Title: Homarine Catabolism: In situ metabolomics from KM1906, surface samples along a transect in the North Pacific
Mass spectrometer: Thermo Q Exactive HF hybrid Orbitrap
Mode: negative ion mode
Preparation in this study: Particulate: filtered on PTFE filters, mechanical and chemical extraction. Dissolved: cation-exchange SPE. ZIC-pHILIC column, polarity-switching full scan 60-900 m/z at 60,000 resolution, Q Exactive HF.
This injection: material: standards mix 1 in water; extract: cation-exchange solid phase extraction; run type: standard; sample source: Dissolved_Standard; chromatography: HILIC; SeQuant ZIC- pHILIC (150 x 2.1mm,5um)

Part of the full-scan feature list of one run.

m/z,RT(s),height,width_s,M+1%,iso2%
200.173,1101,9.6e4,121,-,-
159.011,1101,6.8e4,10,-,-
96.976,1102,3.8e5,8,-,-
190.073,1102,9.4e4,11,-,-
146.035,1102,9.1e4,18,-,-
202.073,1102,9.0e4,6,-,-
100.039,1102,5.3e4,4,-,-
206.163,1103,7.2e4,18,-,-
141.091,1103,5.4e4,7,-,-
163.024,1105,8.2e4,14,-,-
205.867,1105,8.0e4,52,-,-
257.925,1105,7.7e4,8,-,-
112.936,1105,5.9e4,21,-,-
203.056,1106,6.6e4,12,-,-
122.035,1107,2.4e5,6,-,-
81.045,1107,2.1e5,6,-,-
152.046,1107,7.8e4,9,-,-
149.008,1107,6.4e4,17,-,-
270.939,1108,7.3e4,9,-,-
270.889,1108,6.7e4,10,-,-
174.946,1108,5.5e4,6,-,-
96.056,1108,5.5e4,12,-,-
339.904,1109,7.9e4,12,-,-
339.200,1109,6.3e4,29,-,-
398.873,1109,5.6e4,9,-,-
389.833,1110,7.4e4,18,-,-
396.866,1111,7.6e4,8,-,-
201.113,1112,8.7e4,12,-,-
118.998,1112,7.3e4,11,-,-
233.924,1112,5.8e4,14,-,-
156.996,1112,1.0e5,12,-,-
227.051,1112,8.4e4,11,-,-
116.079,1112,7.2e4,11,-,-
290.902,1112,7.1e4,17,-,-
138.970,1112,6.3e4,18,-,-
196.866,1112,5.3e4,10,-,-
228.871,1113,1.0e5,8,-,-
118.008,1113,9.0e4,52,-,-
156.894,1113,6.7e4,5,-,-
226.875,1115,1.4e5,16,-,-
